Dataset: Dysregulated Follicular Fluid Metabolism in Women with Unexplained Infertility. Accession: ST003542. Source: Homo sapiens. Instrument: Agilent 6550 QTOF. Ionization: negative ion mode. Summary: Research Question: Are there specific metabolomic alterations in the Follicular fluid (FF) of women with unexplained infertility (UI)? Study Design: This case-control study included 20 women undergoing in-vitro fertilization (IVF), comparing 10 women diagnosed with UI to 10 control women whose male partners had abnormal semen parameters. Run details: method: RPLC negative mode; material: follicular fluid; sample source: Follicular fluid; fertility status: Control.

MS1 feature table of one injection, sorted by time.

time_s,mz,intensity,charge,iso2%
261,423.0016,3.9e2,-,-
262,179.0655,2.0e3,-,-
262,266.9777,9.3e2,-,-
262,221.1128,5.8e2,-,-
262,316.9949,5.0e2,-,-
262,306.9862,4.9e2,-,-
262,168.8301,4.8e2,-,-
262,126.8780,4.8e2,-,-
262,231.8722,3.9e2,-,-
262,148.9468,3.2e2,-,-
264,185.1123,2.1e3,-,-
264,115.9176,9.1e2,-,-
264,159.8516,8.0e2,-,-
264,150.8571,7.6e2,-,-
264,258.9942,4.7e2,-,-
264,338.9881,4.5e2,-,-
264,119.0465,3.5e2,-,-
264,252.9867,3.1e2,-,-
264,196.9794,3.0e2,-,-
266,215.1236,7.4e2,-,-
266,158.9175,6.6e2,-,-
266,220.9812,4.8e2,-,-
266,152.9774,3.5e2,-,-
266,258.7606,2.8e2,-,-
266,405.1579,2.7e2,-,-
268,223.8367,1.7e3,-,-
268,307.0197,5.4e2,-,-
268,342.9739,5.1e2,-,-
268,308.9858,4.6e2,-,-
268,344.9796,4.3e2,-,-
268,230.9495,4.2e2,-,-
268,267.8424,3.5e2,-,-
269,222.8403,9.6e2,-,-
269,138.9162,7.5e2,-,-
269,182.9503,7.0e2,-,-
269,236.9900,5.6e2,-,-
269,278.9798,5.4e2,-,-
269,329.1678,5.4e2,-,-
269,244.9983,3.7e2,-,-
269,204.8198,3.1e2,-,-
270,230.9823,6.1e2,-,-
270,239.0889,5.3e2,-,-
270,131.8861,4.5e2,-,-
270,300.9943,4.3e2,-,-
270,229.8418,3.1e2,-,-
271,280.9793,7.1e2,-,-
271,302.9800,5.0e2,-,-
271,181.8309,3.5e2,-,-
271,270.9708,3.4e2,-,-
272,193.0839,1.3e3,-,-
272,248.9900,6.8e2,-,-
272,194.9834,6.6e2,-,-
272,178.9743,6.0e2,-,-
272,135.0772,5.7e2,-,-
272,266.7937,5.6e2,-,-
272,262.8513,4.7e2,-,-
272,361.0040,4.3e2,-,-
272,210.8959,3.8e2,-,-
272,192.9278,2.9e2,-,-
273,286.9880,7.7e2,-,-
273,262.7783,7.5e2,-,-
273,152.8794,7.3e2,-,-
273,170.8662,6.4e2,-,-
273,268.9905,5.0e2,-,-
273,227.1218,5.0e2,-,-
273,339.1295,3.5e2,-,-
273,381.0031,3.4e2,-,-
274,209.0802,6.1e2,-,-
274,202.7983,5.7e2,-,-
274,372.9982,5.3e2,-,-
274,154.9540,5.1e2,-,-
274,296.9927,4.9e2,-,-
274,176.8320,4.9e2,-,-
274,162.9990,4.6e2,-,-
274,388.9780,4.2e2,-,-
274,189.8657,3.9e2,-,-
274,366.9754,3.8e2,-,-
276,184.8712,1.9e3,-,-
276,172.8365,1.4e3,-,-
276,134.8876,1.2e3,-,-
276,170.8300,6.8e2,-,-
276,338.9894,6.1e2,-,-
276,409.2099,5.2e2,-,-
276,184.9465,4.3e2,-,-
276,146.9831,4.0e2,-,-
277,400.1731,1.2e3,-,-
277,200.1237,7.2e2,-,-
277,358.9882,6.7e2,-,-
277,541.2571,5.6e2,-,-
277,170.9415,5.6e2,-,-
277,262.9857,4.4e2,-,-
279,407.1972,3.5e3,-,-
279,401.1789,6.0e2,-,-
279,318.9839,5.9e2,-,-
279,128.9925,5.8e2,-,-
279,110.9046,4.8e2,-,-
279,142.9463,4.1e2,-,-
279,420.9867,3.2e2,-,-
280,203.7942,1.5e3,-,-
280,329.1688,1.3e3,-,-
280,577.1472,8.8e2,-,-
280,244.9771,5.9e2,-,-
280,269.1348,5.3e2,-,-
280,200.9177,5.1e2,-,-
280,266.7966,4.9e2,-,-
280,207.0000,4.5e2,-,-
280,267.8423,4.1e2,-,-
280,331.1719,3.4e2,-,-
280,196.9969,3.2e2,-,-
281,159.8560,8.9e2,-,-
281,378.9892,4.5e2,-,-
281,386.1664,4.3e2,-,-
281,270.9056,3.2e2,-,-
282,141.8861,1.1e3,-,-
282,242.9824,1.0e3,-,-
282,258.8134,6.1e2,-,-
282,300.9914,5.9e2,-,-
282,228.8805,5.2e2,-,-
282,159.8742,5.1e2,-,-
282,246.9223,4.4e2,-,-
282,332.9838,4.1e2,-,-
282,431.0029,3.6e2,-,-
282,208.9812,3.5e2,-,-
282,270.7927,3.0e2,-,-
283,324.9827,8.1e2,-,-
283,216.9839,7.6e2,-,-
283,166.9167,5.5e2,-,-
283,410.9933,5.4e2,-,-
283,334.9890,5.3e2,-,-
283,345.2231,4.6e2,-,-
283,258.9886,4.6e2,-,-
283,613.1246,4.1e2,-,-
283,402.9928,3.6e2,-,-
283,196.9807,3.5e2,-,-
283,183.8770,3.3e2,-,-
284,254.9817,1.0e3,-,-
284,408.2010,9.4e2,-,-
284,340.9918,7.4e2,-,-
284,294.9980,5.8e2,-,-
284,132.8641,4.8e2,-,-
284,188.8694,4.5e2,-,-
284,236.9862,4.2e2,-,-
284,239.0884,3.4e2,-,-
284,164.9924,3.2e2,-,-
285,268.7938,7.1e2,-,-
285,228.1562,5.6e2,-,-
285,268.9783,5.1e2,-,-
285,275.8191,4.1e2,-,-
285,396.9807,3.9e2,-,-
287,330.1718,4.8e2,-,-
287,310.9858,3.8e2,-,-
288,220.8443,1.3e3,-,-
288,179.0667,9.0e2,-,-
288,318.9886,8.2e2,-,-
288,207.7968,5.5e2,-,-
288,236.9913,5.0e2,-,-
288,224.9900,4.8e2,-,-
288,256.9946,3.6e2,-,-
290,186.8699,1.3e3,-,-
290,222.8447,1.1e3,-,-
290,286.9834,7.5e2,-,-
290,267.8396,4.6e2,-,-
290,176.9934,4.0e2,-,-
291,385.1608,1.4e3,1,-
291,174.9206,8.4e2,-,-
291,401.1846,6.6e2,-,-
291,326.9825,6.2e2,-,-
291,299.8225,5.7e2,-,-
291,336.9913,5.5e2,-,-
291,348.9798,5.0e2,-,-
291,360.2321,4.9e2,-,-
291,140.9919,4.7e2,-,-
291,400.9871,4.3e2,-,-
292,300.9868,7.4e2,-,-
292,166.9886,5.3e2,-,-
292,400.9974,4.8e2,-,-
292,237.0865,3.4e2,-,-
292,269.0741,3.2e2,-,-
293,125.8692,9.5e2,-,-
293,245.0859,7.2e2,-,-
293,221.1129,7.2e2,-,-
293,303.9430,6.5e2,-,-
293,390.9915,6.2e2,-,-
293,401.1739,6.0e2,-,-
293,255.0749,5.3e2,-,-
293,320.9898,4.8e2,-,-
293,420.9968,3.7e2,-,-
293,169.0041,3.6e2,-,-
294,563.1251,6.3e2,-,-
294,189.8622,5.1e2,-,-
294,305.9401,4.3e2,-,-
294,578.1494,3.0e2,-,-
294,246.9213,2.6e2,-,-
295,132.8826,1.1e3,-,-
295,298.9834,7.2e2,-,-
295,165.8346,6.1e2,-,-
295,308.9882,5.4e2,-,-
295,387.1782,5.0e2,-,-
295,409.2079,4.5e2,-,-
295,234.9939,3.3e2,-,-
